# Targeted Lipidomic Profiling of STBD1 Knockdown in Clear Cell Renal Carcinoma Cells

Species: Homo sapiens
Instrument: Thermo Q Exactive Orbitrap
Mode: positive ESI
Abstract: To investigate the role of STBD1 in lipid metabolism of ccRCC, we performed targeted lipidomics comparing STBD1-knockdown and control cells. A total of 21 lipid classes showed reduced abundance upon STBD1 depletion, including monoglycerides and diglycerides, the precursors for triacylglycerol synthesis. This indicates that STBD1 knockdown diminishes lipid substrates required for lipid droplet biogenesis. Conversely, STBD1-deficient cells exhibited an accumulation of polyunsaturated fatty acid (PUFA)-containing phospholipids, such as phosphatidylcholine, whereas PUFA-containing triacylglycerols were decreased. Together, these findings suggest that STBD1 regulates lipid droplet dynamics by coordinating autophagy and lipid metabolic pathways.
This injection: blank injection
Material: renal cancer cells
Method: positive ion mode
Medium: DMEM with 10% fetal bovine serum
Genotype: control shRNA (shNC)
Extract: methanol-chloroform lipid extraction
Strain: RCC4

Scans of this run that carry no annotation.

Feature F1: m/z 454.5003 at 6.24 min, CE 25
98.906: 17
102.128: 75
103.132: 63
294.261: 19
380.666: 22
454.499: 1000

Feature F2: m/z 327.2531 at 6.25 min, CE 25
89.061: 420
95.086: 513
127.113: 631
219.095: 355
327.252: 1000

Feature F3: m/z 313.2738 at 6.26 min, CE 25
95.086: 755
244.871: 608
313.273: 1000

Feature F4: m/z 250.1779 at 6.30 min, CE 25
111.106: 75
119.921: 79
250.178: 1000

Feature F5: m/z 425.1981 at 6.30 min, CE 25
84.894: 283
88.113: 1000
90.977: 528
195.779: 281
220.935: 832
288.922: 643
363.085: 287

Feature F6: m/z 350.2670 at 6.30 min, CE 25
90.978: 429
104.081: 342
249.764: 284
304.261: 1000
350.266: 833

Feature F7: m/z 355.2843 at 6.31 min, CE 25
81.071: 198
95.086: 220
97.102: 194
123.906: 193
355.282: 1000

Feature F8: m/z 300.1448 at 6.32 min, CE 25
87.720: 59
97.481: 59
107.516: 53
136.591: 49
143.280: 50
151.565: 53
194.781: 51
287.799: 59
300.144: 1000

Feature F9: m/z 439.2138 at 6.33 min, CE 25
88.113: 412
102.128: 1000
228.987: 70
312.791: 69

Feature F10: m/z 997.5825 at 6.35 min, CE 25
102.980: 149
356.248: 152
477.269: 149
544.421: 160
580.619: 597
731.629: 170
997.583: 1000

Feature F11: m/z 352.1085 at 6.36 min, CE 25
102.128: 1000
187.910: 29
292.908: 30

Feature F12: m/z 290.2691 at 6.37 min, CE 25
221.938: 59
242.248: 110
290.268: 1000

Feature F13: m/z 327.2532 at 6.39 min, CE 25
76.076: 294
95.086: 627
109.102: 356
127.112: 648
171.916: 316
217.195: 287
287.825: 360
327.252: 1000

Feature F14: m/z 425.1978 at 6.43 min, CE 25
88.113: 1000
88.987: 336
90.977: 500
97.129: 389
102.129: 748
176.825: 388
220.934: 698
358.742: 369

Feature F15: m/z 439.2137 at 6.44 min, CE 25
88.113: 336
102.128: 1000
119.160: 50
338.262: 49

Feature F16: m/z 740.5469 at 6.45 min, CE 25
88.113: 1000
119.086: 40

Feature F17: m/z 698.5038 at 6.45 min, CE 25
111.045: 43
119.086: 1000
120.089: 25
129.055: 49
135.081: 25
385.296: 25
653.437: 32

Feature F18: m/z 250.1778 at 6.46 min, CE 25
87.022: 70
241.988: 131
250.178: 1000

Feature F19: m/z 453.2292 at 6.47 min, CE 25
82.013: 33
102.128: 1000
216.078: 35
316.873: 42

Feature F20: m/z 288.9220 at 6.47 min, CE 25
90.977: 1000
97.482: 116
220.934: 398

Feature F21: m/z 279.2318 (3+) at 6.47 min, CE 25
80.949: 723
81.070: 114
97.480: 153
107.086: 122
121.101: 104
135.081: 94
135.117: 113
149.023: 132
167.107: 94
195.173: 104
243.210: 127
261.221: 214
279.232: 1000
408.038: 100

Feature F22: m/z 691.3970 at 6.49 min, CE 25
83.885: 9
92.879: 10
184.074: 12
189.076: 11
217.145: 11
300.832: 10
320.844: 10
439.870: 11
691.397: 1000

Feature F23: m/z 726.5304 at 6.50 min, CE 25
91.055: 25
101.111: 20
119.086: 1000
129.055: 47
135.080: 31
171.119: 24
221.910: 25
443.825: 26
653.437: 80

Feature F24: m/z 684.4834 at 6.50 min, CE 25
91.055: 22
111.045: 22
119.086: 1000
129.055: 36
135.080: 24
385.293: 21
653.444: 22

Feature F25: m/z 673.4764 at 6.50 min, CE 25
91.055: 46
119.086: 1000
120.089: 687
121.093: 116
130.058: 45
177.200: 35
180.947: 36
195.988: 40
455.101: 39
469.222: 36
511.246: 45
584.381: 37
627.493: 36
656.452: 60

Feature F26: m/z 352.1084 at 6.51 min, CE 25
102.128: 1000
141.861: 35
219.139: 34
268.818: 34
277.034: 38

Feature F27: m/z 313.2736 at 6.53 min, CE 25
81.071: 144
83.086: 213
85.102: 326
85.908: 144
109.101: 155
144.166: 147
244.871: 170
313.273: 1000

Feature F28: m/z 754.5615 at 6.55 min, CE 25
85.102: 32
102.128: 1000
119.086: 134

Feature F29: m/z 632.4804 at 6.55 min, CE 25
102.128: 1000

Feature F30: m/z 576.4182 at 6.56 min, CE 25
96.135: 131
102.128: 1000
185.890: 132
363.172: 530
419.232: 340
475.297: 313
508.747: 130

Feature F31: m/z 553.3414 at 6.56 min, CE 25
82.912: 58
207.986: 66
497.279: 1000
538.294: 61

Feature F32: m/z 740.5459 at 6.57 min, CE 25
88.113: 1000
119.086: 41

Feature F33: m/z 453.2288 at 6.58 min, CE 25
97.480: 93
102.128: 1000
124.553: 20
205.322: 22

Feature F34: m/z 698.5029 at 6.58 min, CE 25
111.045: 21
119.086: 1000
129.055: 45
385.296: 23
653.443: 36

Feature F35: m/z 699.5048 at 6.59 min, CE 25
119.086: 1000
120.089: 278
130.957: 51
148.945: 48
339.262: 55
463.027: 58
591.986: 63

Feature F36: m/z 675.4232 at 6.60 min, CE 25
75.047: 58
224.091: 32
675.422: 1000

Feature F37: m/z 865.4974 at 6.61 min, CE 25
193.789: 33
447.543: 35
463.221: 163
481.230: 47
509.205: 403
527.215: 49
730.988: 36
865.496: 1000

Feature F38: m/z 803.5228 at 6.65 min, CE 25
107.086: 113
184.073: 557
293.225: 139
339.290: 1000
385.273: 180
556.958: 133
580.660: 507
742.234: 122

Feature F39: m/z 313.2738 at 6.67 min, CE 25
95.080: 282
95.086: 442
109.101: 286
313.273: 1000

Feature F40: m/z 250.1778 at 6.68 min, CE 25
100.128: 130
100.867: 111
241.987: 142
250.179: 1000

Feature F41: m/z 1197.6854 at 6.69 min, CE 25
336.066: 1000
546.543: 49
754.409: 49
830.615: 55
884.611: 369
960.539: 50
1179.651: 134
1197.684: 422

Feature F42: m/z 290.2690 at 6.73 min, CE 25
199.888: 53
224.882: 48
242.248: 162
290.268: 1000

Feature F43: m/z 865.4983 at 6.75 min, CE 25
78.922: 70
318.324: 67
325.974: 87
463.220: 883
509.205: 800
865.497: 1000

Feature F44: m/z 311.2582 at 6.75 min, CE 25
95.086: 335
105.933: 289
179.171: 288
311.257: 1000

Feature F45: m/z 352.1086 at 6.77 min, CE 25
102.128: 1000
209.800: 30
215.979: 25
279.005: 26

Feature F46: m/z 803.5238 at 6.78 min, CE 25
95.086: 100
155.011: 147
184.074: 457
293.227: 116
311.237: 199
339.290: 1000
385.274: 206
405.326: 101
547.486: 121
732.491: 124

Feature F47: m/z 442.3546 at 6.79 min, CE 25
91.055: 257
128.984: 11
228.963: 11
245.201: 21
350.292: 145
442.355: 1000

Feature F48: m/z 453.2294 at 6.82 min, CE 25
102.128: 1000

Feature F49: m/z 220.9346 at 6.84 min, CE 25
90.977: 1000
197.838: 95

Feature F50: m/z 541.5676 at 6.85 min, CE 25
256.264: 905
284.295: 1000
312.288: 25
312.326: 900
541.567: 432

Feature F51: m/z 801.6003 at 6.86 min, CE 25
83.313: 27
86.097: 47
91.213: 33
92.412: 28
121.503: 30
148.433: 32
184.073: 1000
222.090: 75

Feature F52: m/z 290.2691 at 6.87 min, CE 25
151.114: 62
242.247: 155
290.267: 1000

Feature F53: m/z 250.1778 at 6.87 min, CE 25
76.965: 114
84.116: 87
90.977: 88
241.986: 99
250.178: 1000

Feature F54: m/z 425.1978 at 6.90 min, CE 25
88.113: 1000
146.885: 324
220.935: 545
321.997: 366

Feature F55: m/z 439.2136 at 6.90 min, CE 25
88.113: 490
102.128: 1000
104.861: 80
272.300: 77

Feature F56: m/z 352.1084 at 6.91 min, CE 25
102.128: 1000
112.857: 35
147.140: 28

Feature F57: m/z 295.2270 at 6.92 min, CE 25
90.977: 558
92.016: 333
96.922: 374
159.145: 343
164.921: 727
266.893: 443
277.216: 902
295.225: 1000

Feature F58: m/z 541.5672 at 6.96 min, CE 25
101.981: 29
216.169: 28
228.232: 148
256.263: 1000
267.928: 32
284.295: 315
312.289: 35
312.326: 954
340.358: 110
418.947: 30
541.568: 401

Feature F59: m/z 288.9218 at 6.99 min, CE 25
76.420: 25
90.977: 1000
95.321: 36
97.481: 32
220.935: 445

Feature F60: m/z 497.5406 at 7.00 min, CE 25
174.153: 151
230.248: 161
256.263: 457
258.278: 143
268.299: 271
284.295: 345
312.327: 538
351.351: 149
497.541: 1000
